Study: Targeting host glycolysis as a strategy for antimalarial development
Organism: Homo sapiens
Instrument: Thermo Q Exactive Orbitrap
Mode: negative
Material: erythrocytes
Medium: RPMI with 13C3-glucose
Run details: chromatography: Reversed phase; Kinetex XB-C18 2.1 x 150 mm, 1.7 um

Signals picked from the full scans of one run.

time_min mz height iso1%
0.08 194.093 8.0e3 -
0.10 121.024 7.6e3 -
0.13 106.917 9.9e3 -
0.13 86.000 8.5e3 -
0.13 428.874 7.1e3 -
0.14 260.104 1.0e4 -
0.14 219.098 9.3e3 -
0.14 209.067 9.2e3 -
0.14 151.014 7.1e3 -
0.14 143.990 6.6e3 -
0.15 180.066 8.1e3 -
0.15 115.001 7.1e3 -
0.16 140.082 1.0e4 -
0.16 183.138 9.9e3 -
0.16 204.085 9.2e3 -
0.16 168.029 8.9e3 -
0.16 190.985 8.9e3 -
0.16 235.961 8.6e3 -
0.18 75.018 7.0e3 -
0.23 167.081 1.1e4 -
0.25 428.874 9.0e3 -
0.25 175.962 8.1e3 -
0.25 121.050 7.4e3 -
0.27 141.054 1.0e4 -
0.27 212.910 8.8e3 -
0.27 99.055 7.9e3 -
0.27 118.049 7.2e3 -
0.28 171.065 1.0e4 -
0.28 214.119 1.0e4 -
0.28 133.013 8.1e3 -
0.28 318.974 8.0e3 -
0.28 125.927 8.0e3 -
0.29 115.022 1.0e4 -
0.29 264.160 1.0e4 -
0.29 142.013 9.2e3 -
0.29 167.056 8.9e3 -
0.29 177.058 8.6e3 -
0.29 211.133 8.4e3 -
0.29 131.008 7.7e3 -
0.31 237.091 9.0e3 -
0.31 171.047 7.9e3 -
0.31 148.039 7.9e3 -
0.32 151.014 9.0e3 -
0.32 89.924 8.6e3 -
0.32 208.072 7.3e3 -
0.34 159.065 1.0e4 -
0.36 195.077 9.9e3 -
0.36 275.966 8.0e3 -
0.36 205.072 7.8e3 -
0.37 163.078 9.0e3 -
0.37 305.023 8.7e3 -
0.37 137.071 7.9e3 -
0.38 219.175 6.4e3 -
0.41 204.025 6.5e3 -
0.44 393.963 8.5e3 -
0.44 188.030 7.3e3 -
0.44 60.008 7.2e3 -
0.45 86.000 8.7e3 -
0.45 180.066 8.7e3 -
0.45 163.050 8.6e3 -
0.45 124.002 8.4e3 -
0.46 179.082 7.9e3 -
0.46 237.091 7.3e3 -
0.46 101.006 7.2e3 -
0.46 82.016 7.1e3 -
0.46 115.000 6.3e3 -
0.47 165.029 9.4e3 -
0.47 183.138 7.4e3 -
0.47 182.065 7.0e3 -
0.49 136.015 8.5e3 -
0.49 209.093 6.8e3 -
0.50 305.023 8.9e3 -
0.50 141.010 6.8e3 -
0.50 168.029 6.5e3 -
0.51 208.072 9.2e3 -
0.51 183.004 7.3e3 -
0.53 61.988 8.4e3 -
0.53 152.082 7.3e3 -
0.54 151.061 1.0e4 -
0.54 238.119 7.7e3 -
0.54 123.030 7.6e3 -
0.54 121.051 7.3e3 -
0.56 142.061 9.1e3 -
0.56 121.024 6.9e3 -
0.58 97.028 9.5e3 -
0.58 151.014 7.3e3 -
0.59 118.050 1.0e4 -
0.59 159.047 7.8e3 -
0.59 148.024 6.8e3 -
0.60 225.062 1.1e4 -
0.60 80.964 9.5e3 -
0.60 219.175 9.0e3 -
0.60 153.041 7.9e3 -
0.62 434.266 1.1e4 -
0.62 123.038 6.7e3 -
0.64 68.014 9.6e3 -
0.64 184.035 9.5e3 -
0.64 160.039 9.0e3 -
0.64 168.029 8.8e3 -
0.64 88.998 8.8e3 -
0.64 139.022 7.7e3 -
0.65 148.039 9.8e3 -
0.65 131.008 9.3e3 -
0.65 237.091 8.9e3 -
0.65 338.060 8.1e3 -
0.65 179.082 7.4e3 -
0.67 94.040 9.4e3 -
0.67 116.049 9.2e3 -
0.67 143.009 9.2e3 -
0.67 210.931 8.9e3 -
0.67 219.007 7.6e3 -
0.67 80.000 7.2e3 -
0.68 211.072 1.0e4 -
0.68 211.133 9.4e3 -
0.68 242.220 8.5e3 -
0.69 305.023 9.7e3 -
0.69 61.988 8.2e3 -
0.72 275.966 1.0e4 -
0.72 213.149 8.5e3 -
0.72 138.038 8.2e3 -
0.72 121.050 8.0e3 -
0.73 60.987 8.5e3 -
0.74 153.041 8.4e3 -
0.74 208.072 8.0e3 -
0.76 115.022 9.9e3 -
0.76 142.013 9.1e3 -
0.76 137.071 8.3e3 -
0.77 126.066 1.0e4 -
0.77 109.998 9.8e3 -
0.77 186.051 9.2e3 -
0.77 148.024 8.6e3 -
0.77 144.102 8.1e3 -
0.77 151.014 7.6e3 -
0.78 183.138 9.0e3 -
0.78 253.119 8.5e3 -
0.78 106.917 6.8e3 -
0.79 185.056 1.0e4 -
0.79 151.061 1.0e4 -
0.79 118.931 9.8e3 -
0.79 188.971 9.6e3 -
0.79 175.962 9.1e3 -
0.79 154.995 8.9e3 -
0.81 264.160 1.1e4 -
0.81 260.104 9.7e3 -
0.81 222.120 8.0e3 -
0.81 173.046 7.2e3 -
0.81 152.001 7.0e3 -
0.82 143.990 1.0e4 -
0.82 182.065 7.9e3 -
0.85 131.089 6.7e3 -
0.86 83.049 7.3e3 -
0.87 60.987 1.0e4 -
0.88 178.050 9.3e3 -
0.90 197.092 1.1e4 -
0.90 124.002 1.0e4 -
0.90 189.077 9.7e3 -
0.90 141.054 9.4e3 -
0.90 163.078 8.6e3 -
0.90 61.988 8.5e3 -
0.90 116.931 8.4e3 -
0.90 242.220 8.3e3 -
0.90 69.009 7.7e3 -
0.90 123.030 7.7e3 -
0.91 238.119 7.4e3 -
0.94 159.065 1.1e4 -
0.94 202.026 1.1e4 -
0.94 142.061 7.7e3 -
0.94 160.060 7.4e3 -
0.95 180.988 9.1e3 -
0.95 219.175 8.8e3 -
0.96 130.058 9.9e3 -
0.96 148.039 9.4e3 -
0.96 195.051 9.1e3 -
0.96 181.036 8.3e3 -
0.96 275.966 7.5e3 -
0.97 232.869 1.1e4 -
0.97 80.964 7.9e3 -
0.97 194.093 7.0e3 -
0.97 63.991 6.9e3 -
1.00 124.003 9.3e3 -
1.04 187.133 1.0e4 -
1.04 142.013 9.8e3 -
1.04 143.020 9.6e3 -
1.04 176.933 9.4e3 -
1.04 182.065 8.2e3 -
1.04 131.008 8.1e3 -
1.05 154.995 1.0e4 -
1.05 167.081 9.0e3 -
1.06 151.061 9.5e3 -
1.07 157.011 9.5e3 -
1.60 115.030 1.1e4 -
1.63 194.981 1.0e4 -
1.63 198.918 9.3e3 -
1.65 143.914 1.0e4 -
1.66 176.970 1.0e4 -
1.68 180.077 1.0e4 -
1.70 187.108 1.0e4 -
1.71 129.066 1.0e4 -
1.73 253.217 9.8e3 -
1.73 264.160 8.5e3 -
1.75 68.997 1.0e4 -
1.75 174.946 1.0e4 -
1.75 102.063 9.3e3 -
1.75 189.979 8.9e3 -
1.77 237.116 1.0e4 -
1.77 151.061 9.6e3 -
1.77 137.054 8.6e3 -
1.78 132.019 1.1e4 -
1.78 141.010 9.1e3 -
1.78 60.008 8.2e3 -
1.80 149.023 9.4e3 -
1.83 223.118 9.0e3 -
1.86 215.042 9.4e3 -
1.86 260.104 8.6e3 -
1.86 307.080 8.0e3 -
1.87 180.988 9.3e3 -
1.88 244.985 1.0e4 -
1.88 141.054 9.8e3 -
1.88 92.926 8.7e3 -
1.89 187.133 1.0e4 -
1.89 195.077 9.6e3 -
1.89 144.040 9.5e3 -
1.89 90.932 9.2e3 -
1.91 187.097 1.0e4 -
1.91 167.056 1.0e4 -
1.91 121.051 1.0e4 -
1.91 238.119 1.0e4 -
1.91 183.004 9.3e3 -
1.91 173.056 8.4e3 -
1.91 208.072 8.1e3 -
1.91 160.061 8.0e3 -
1.92 73.019 8.8e3 -
1.95 172.097 9.0e3 -
1.96 210.060 9.0e3 -
1.96 204.903 8.8e3 -
1.96 118.968 8.2e3 -
1.97 151.061 1.0e4 -
1.97 115.002 7.8e3 -
1.98 130.094 9.9e3 -
1.98 164.034 9.2e3 -
2.00 130.058 9.2e3 -
2.01 163.050 8.7e3 -
2.04 170.027 9.7e3 -
2.04 125.023 9.1e3 -
2.05 97.011 1.0e4 -
2.05 270.943 8.9e3 -
2.05 116.931 7.6e3 -
2.06 178.050 8.5e3 -
2.08 88.047 1.1e4 -
2.08 260.104 8.3e3 -
2.08 307.080 7.3e3 -
2.09 173.046 7.7e3 -
2.10 219.007 8.5e3 -
2.10 179.082 7.2e3 -
2.12 116.024 9.8e3 -
2.12 73.019 8.3e3 -
2.13 219.175 9.2e3 -
2.14 61.988 7.6e3 -
2.15 152.001 9.8e3 -
2.15 92.926 8.5e3 -
2.17 244.985 1.1e4 -
2.17 180.988 8.6e3 -
2.17 118.968 8.3e3 -
2.17 118.050 8.2e3 -
2.17 173.056 7.7e3 -
2.17 96.975 7.6e3 -
2.17 83.049 6.7e3 -
2.18 142.013 9.5e3 -
2.18 183.004 7.6e3 -
2.19 187.133 7.7e3 -
2.21 167.056 9.5e3 -
2.21 130.058 9.4e3 -
2.22 238.119 7.2e3 -
2.23 186.051 8.0e3 -
2.23 116.919 7.3e3 -
2.25 97.028 1.0e4 -
2.25 75.026 7.6e3 -
2.27 167.082 8.4e3 -
2.27 118.021 8.2e3 -
2.29 179.082 9.2e3 -
2.29 120.029 7.3e3 -
2.30 238.119 8.7e3 -
2.30 175.071 6.8e3 -
2.31 172.097 8.5e3 -
2.31 160.039 7.6e3 -
2.32 138.038 8.7e3 -
2.32 183.138 6.9e3 -
2.35 130.094 9.6e3 -
2.36 163.039 1.1e4 -
2.36 109.022 9.8e3 -
2.36 223.100 7.8e3 -
2.36 130.058 7.4e3 -
2.38 307.080 9.1e3 -
2.38 152.001 8.8e3 -
2.38 86.000 7.9e3 -
2.39 143.020 9.5e3 -
2.39 63.991 6.7e3 -
2.40 168.029 1.0e4 -
2.40 157.011 9.4e3 -
2.41 195.051 8.7e3 -
2.41 142.995 7.5e3 -
2.43 209.057 9.4e3 -
2.43 426.022 9.0e3 -
2.43 305.023 8.4e3 -
2.44 74.031 6.9e3 -
2.45 131.089 9.7e3 -
2.47 151.061 1.1e4 -
2.47 115.022 9.4e3 -
2.47 102.063 9.1e3 -
2.47 83.012 8.1e3 -
2.48 183.040 8.4e3 -
2.48 140.082 8.3e3 -
2.48 270.943 7.8e3 -
2.49 101.006 9.1e3 -
2.49 137.071 8.5e3 -
2.49 80.000 7.8e3 -
2.51 204.903 9.3e3 -
2.51 171.065 9.2e3 -
2.51 73.039 8.5e3 -
2.51 121.051 8.1e3 -
2.52 196.061 1.0e4 -
2.52 157.970 9.3e3 -
2.52 194.093 8.1e3 -
2.57 210.921 9.0e3 -
2.58 305.023 9.6e3 -
2.58 260.104 9.0e3 -
2.58 183.004 7.9e3 -
2.60 115.002 9.4e3 -
2.60 151.014 8.4e3 -
2.60 141.010 6.7e3 -
2.61 198.051 1.1e4 -
2.61 222.120 8.5e3 -
2.61 186.051 8.5e3 -
2.61 238.119 7.7e3 -
2.62 244.985 8.1e3 -
2.62 214.119 7.7e3 -
2.64 140.082 8.9e3 -
2.64 118.968 8.7e3 -
2.64 116.919 8.6e3 -
2.64 201.113 8.3e3 -
2.64 89.924 7.8e3 -
2.66 192.077 8.9e3 -
2.66 143.990 8.9e3 -
2.66 185.056 7.5e3 -
2.68 183.138 8.8e3 -
2.68 138.038 8.5e3 -
2.68 175.071 6.8e3 -
2.69 125.023 1.0e4 -
2.69 118.050 9.1e3 -
2.69 161.011 7.8e3 -
2.71 142.995 7.7e3 -
2.71 168.029 6.6e3 -
2.73 86.000 6.6e3 -
2.74 211.133 7.1e3 -
2.75 212.979 9.5e3 -
2.75 370.923 6.9e3 -
2.75 219.007 6.7e3 -
2.75 207.105 6.5e3 -
2.77 165.029 7.4e3 -
2.78 275.966 8.7e3 -
2.81 118.968 7.8e3 -
2.82 219.175 9.6e3 -
2.82 175.995 7.9e3 -
2.82 180.050 7.8e3 -
2.82 160.060 7.6e3 -
2.82 369.925 7.3e3 -
2.83 205.072 9.0e3 -
2.83 73.039 8.9e3 -
2.83 143.990 7.6e3 -
2.83 125.927 7.0e3 -
2.84 148.039 9.6e3 -
2.84 173.056 8.6e3 -
2.84 116.931 7.8e3 -
2.84 118.931 6.9e3 -
2.86 223.118 8.7e3 -
2.86 209.093 8.7e3 -
2.86 75.018 6.9e3 -
2.88 60.987 1.0e4 -
2.90 115.001 8.0e3 -
2.91 244.985 8.0e3 -
2.95 80.964 8.2e3 -
2.96 131.008 9.6e3 -
